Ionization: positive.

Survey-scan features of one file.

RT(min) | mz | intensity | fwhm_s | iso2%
6.69 | 112.016 | 4.5e1 | 23 | -
6.69 | 102.092 | 2.4e1 | 21 | -
6.71 | 159.964 | 1.5e1 | 8 | -
6.71 | 111.520 | 1.3e1 | 16 | -
6.72 | 111.984 | 2.8e1 | 7 | -
6.74 | 158.004 | 1.4e1 | 4 | -
6.76 | 186.957 | 3.4e1 | 5 | -
6.76 | 142.962 | 1.6e1 | 8 | -
6.80 | 169.982 | 1.7e1 | 4 | -
6.81 | 110.019 | 2.6e1 | 28 | -
6.82 | 154.994 | 3.1e1 | 8 | -
6.83 | 285.169 | 2.7e1 | 4 | -
6.85 | 186.958 | 5.1e1 | 12 | -
6.87 | 171.997 | 1.6e1 | 4 | -
6.88 | 100.507 | 2.0e1 | 22 | -
6.90 | 169.973 | 2.0e1 | 5 | -
6.92 | 110.015 | 2.3e1 | 5 | -
6.92 | 185.984 | 1.4e1 | 3 | -
6.93 | 112.960 | 2.0e1 | 14 | -
6.95 | 145.933 | 1.7e1 | 5 | -
6.96 | 102.092 | 2.4e1 | 19 | -
6.97 | 182.980 | 2.6e1 | 5 | -
6.97 | 139.986 | 2.4e1 | 3 | -
6.97 | 159.967 | 1.7e1 | 4 | -
6.98 | 112.014 | 4.7e1 | 8 | -
6.99 | 285.173 | 1.6e1 | 4 | -
7.00 | 111.982 | 2.3e1 | 11 | -
7.01 | 115.964 | 2.4e1 | 12 | -
7.03 | 158.002 | 1.7e1 | 10 | -
7.04 | 599.300 | 4.5e1 | 7 | -
7.04 | 330.073 | 2.9e1 | 3 | -
7.04 | 159.963 | 1.6e1 | 5 | -
7.05 | 186.955 | 4.4e1 | 5 | -
7.06 | 497.153 | 4.1e1 | 5 | -
7.06 | 529.162 | 2.0e1 | 4 | -
7.08 | 154.997 | 3.3e1 | 5 | -
7.08 | 110.018 | 2.5e1 | 14 | -
7.09 | 714.056 | 3.6e1 | 3 | -
7.09 | 709.368 | 1.8e1 | 7 | -
7.10 | 715.371 | 5.2e1 | 3 | -
7.10 | 374.292 | 3.4e1 | 3 | -
7.10 | 382.146 | 2.5e1 | 5 | -
7.10 | 603.423 | 1.6e1 | 2 | -
7.10 | 115.967 | 1.5e1 | 3 | -
7.11 | 266.055 | 5.9e1 | 3 | -
7.11 | 594.283 | 1.8e1 | 3 | -
7.12 | 177.126 | 3.5e1 | 6 | -
7.12 | 713.209 | 3.4e1 | 3 | -
7.12 | 1042.315 | 1.6e1 | 3 | -
7.12 | 143.960 | 1.5e1 | 4 | -
7.13 | 716.381 | 2.1e1 | 4 | -
7.14 | 235.168 | 3.5e1 | 7 | -
7.15 | 352.223 | 5.8e1 | 5 | -
7.15 | 135.118 | 2.2e1 | 7 | -
7.15 | 908.291 | 1.9e1 | 4 | -
7.16 | 497.147 | 4.4e1 | 6 | -
7.16 | 374.287 | 3.7e1 | 6 | -
7.17 | 159.115 | 3.3e1 | 7 | -
7.17 | 107.090 | 1.4e1 | 6 | -
7.17 | 167.141 | 1.3e1 | 4 | -
7.18 | 360.277 | 4.1e1 | 7 | -
7.18 | 362.133 | 1.8e1 | 5 | -
7.19 | 213.148 | 3.5e1 | 9 | -
7.19 | 424.154 | 2.0e1 | 5 | -
7.20 | 365.135 | 6.2e1 | 10 | -
7.20 | 681.407 | 2.3e1 | 5 | -
7.20 | 775.276 | 1.9e1 | 5 | -
7.21 | 307.085 | 5.7e1 | 7 | -
7.21 | 159.118 | 3.9e1 | 6 | -
7.21 | 505.354 | 3.2e1 | 6 | -
7.21 | 346.263 | 2.9e1 | 3 | -
7.21 | 692.347 | 2.4e1 | 7 | -
7.21 | 115.965 | 1.9e1 | 8 | -
7.22 | 267.069 | 3.9e1 | 4 | -
7.22 | 367.182 | 3.9e1 | 4 | -
7.22 | 387.151 | 2.7e1 | 6 | -
7.22 | 679.431 | 2.3e1 | 3 | -
7.23 | 557.167 | 3.0e1 | 6 | -
7.23 | 139.987 | 1.8e1 | 10 | -
7.24 | 498.166 | 1.4e1 | 5 | -
7.26 | 154.996 | 2.5e1 | 6 | -
7.26 | 497.134 | 4.4e1 | 4 | -
7.26 | 114.966 | 1.7e1 | 6 | -
7.28 | 111.984 | 2.4e1 | 15 | -
7.28 | 111.520 | 1.5e1 | 7 | -
7.30 | 186.956 | 4.5e1 | 11 | -
7.30 | 171.994 | 1.5e1 | 7 | -
7.31 | 100.508 | 2.3e1 | 17 | -
7.32 | 241.882 | 1.8e1 | 5 | -
7.33 | 143.961 | 1.7e1 | 9 | -
7.33 | 113.017 | 1.4e1 | 6 | -
7.35 | 182.982 | 3.1e1 | 15 | -
7.35 | 115.965 | 2.4e1 | 14 | -
7.36 | 130.966 | 6.3e1 | 61 | -
7.36 | 169.979 | 1.8e1 | 3 | -
7.36 | 171.990 | 1.4e1 | 6 | -
7.37 | 528.154 | 5.4e1 | 7 | -
7.37 | 102.091 | 2.4e1 | 9 | -
7.38 | 186.959 | 5.3e1 | 5 | -
7.39 | 110.017 | 3.1e1 | 21 | -
7.40 | 100.505 | 1.9e1 | 5 | -
7.40 | 599.185 | 1.3e1 | 5 | -
7.42 | 241.885 | 2.1e1 | 5 | -
7.42 | 169.975 | 1.6e1 | 6 | -
7.42 | 102.095 | 2.1e1 | 8 | -
7.47 | 165.128 | 5.6e1 | 5 | -
7.47 | 211.133 | 2.1e1 | 3 | -
7.48 | 201.005 | 2.1e1 | 8 | -
7.49 | 159.962 | 1.6e1 | 4 | -
7.50 | 117.956 | 1.5e1 | 9 | -
7.52 | 213.146 | 5.5e1 | 3 | -
7.52 | 354.236 | 5.0e1 | 3 | -
7.52 | 426.158 | 2.4e1 | 4 | -
7.52 | 179.138 | 1.9e1 | 4 | -
7.53 | 159.117 | 4.3e1 | 5 | -
7.53 | 278.222 | 4.3e1 | 3 | -
7.53 | 367.157 | 3.5e1 | 8 | -
7.53 | 177.127 | 4.6e1 | 4 | -
7.53 | 696.378 | 1.8e1 | 6 | -
7.53 | 139.988 | 1.7e1 | 9 | -
7.54 | 614.303 | 2.3e1 | 4 | -
7.55 | 147.116 | 6.0e1 | 12 | -
7.55 | 1098.579 | 1.5e1 | 5 | -
7.55 | 171.994 | 1.3e1 | 5 | -
7.56 | 323.083 | 4.7e1 | 7 | -
7.56 | 169.982 | 1.5e1 | 6 | -
7.57 | 111.982 | 2.4e1 | 8 | -
7.57 | 241.885 | 1.6e1 | 5 | -
7.59 | 177.124 | 4.2e1 | 4 | -
7.59 | 615.297 | 3.6e1 | 5 | -
7.59 | 211.129 | 2.8e1 | 7 | -
7.59 | 285.060 | 1.7e1 | 6 | -
7.60 | 426.180 | 2.2e1 | 8 | -
7.60 | 713.387 | 2.0e1 | 5 | -
7.60 | 151.108 | 2.0e1 | 8 | -
7.61 | 278.218 | 4.7e1 | 5 | -
7.61 | 159.116 | 4.4e1 | 6 | -
7.61 | 267.070 | 3.7e1 | 3 | -
7.62 | 389.161 | 3.3e1 | 3 | -
7.62 | 102.091 | 2.4e1 | 7 | -
7.62 | 198.160 | 2.2e1 | 5 | -
7.63 | 133.101 | 5.7e1 | 8 | -
7.63 | 268.070 | 3.4e1 | 5 | -
7.63 | 121.103 | 3.2e1 | 14 | -
7.63 | 569.367 | 2.2e1 | 3 | -
7.63 | 115.074 | 1.7e1 | 4 | -
7.63 | 452.222 | 1.6e1 | 2 | -
7.63 | 721.404 | 1.5e1 | 7 | -
7.64 | 685.456 | 2.0e1 | 5 | -
7.64 | 213.145 | 5.1e1 | 4 | -
7.64 | 270.084 | 2.7e1 | 4 | -
7.64 | 369.199 | 2.4e1 | 5 | -
7.64 | 107.084 | 2.3e1 | 3 | -
7.64 | 109.100 | 1.5e1 | 3 | -
7.65 | 485.242 | 4.4e1 | 4 | -
7.65 | 310.094 | 2.1e1 | 4 | -
7.66 | 177.124 | 4.3e1 | 3 | -
7.66 | 167.142 | 3.5e1 | 6 | -
7.66 | 301.255 | 1.4e1 | 6 | -
7.67 | 354.239 | 5.9e1 | 11 | -
7.67 | 603.313 | 4.6e1 | 5 | -
7.67 | 507.363 | 3.5e1 | 5 | -
7.67 | 596.309 | 3.5e1 | 7 | -
7.67 | 348.273 | 3.2e1 | 12 | -
7.67 | 683.466 | 2.6e1 | 7 | -
7.67 | 386.166 | 2.3e1 | 3 | -
7.68 | 135.116 | 4.7e1 | 13 | -
7.68 | 362.289 | 4.2e1 | 14 | -
7.68 | 1097.548 | 2.6e1 | 5 | -
7.68 | 569.357 | 2.4e1 | 3 | -
7.68 | 982.448 | 2.2e1 | 3 | -
7.68 | 489.355 | 1.8e1 | 4 | -
7.68 | 147.119 | 1.7e1 | 5 | -
7.69 | 268.076 | 4.1e1 | 5 | -
7.70 | 115.966 | 2.0e1 | 6 | -
7.71 | 452.214 | 2.1e1 | 4 | -
7.72 | 119.086 | 5.0e1 | 13 | -
7.72 | 309.102 | 2.4e1 | 7 | -
7.72 | 215.160 | 1.7e1 | 8 | -
7.72 | 107.081 | 1.5e1 | 3 | -
7.73 | 485.242 | 6.2e1 | 6 | -
7.73 | 749.290 | 2.9e1 | 6 | -
7.74 | 596.298 | 2.6e1 | 6 | -
7.75 | 135.119 | 2.2e1 | 5 | -
7.75 | 480.235 | 1.9e1 | 4 | -
7.75 | 201.001 | 1.4e1 | 5 | -
7.76 | 137.129 | 3.6e1 | 13 | -
7.76 | 270.082 | 2.4e1 | 4 | -
7.77 | 137.132 | 3.9e1 | 7 | -
7.77 | 453.270 | 3.3e1 | 7 | -
7.77 | 112.965 | 1.6e1 | 3 | -
7.77 | 274.082 | 1.4e1 | 5 | -
7.78 | 162.135 | 5.3e1 | 12 | -
7.79 | 123.080 | 1.3e1 | 8 | -
7.80 | 111.980 | 2.5e1 | 5 | -
7.80 | 139.986 | 1.8e1 | 6 | -
7.80 | 143.961 | 1.7e1 | 5 | -
7.81 | 110.018 | 2.6e1 | 11 | -
7.83 | 169.976 | 2.0e1 | 9 | -
7.84 | 130.966 | 6.6e1 | 8 | -
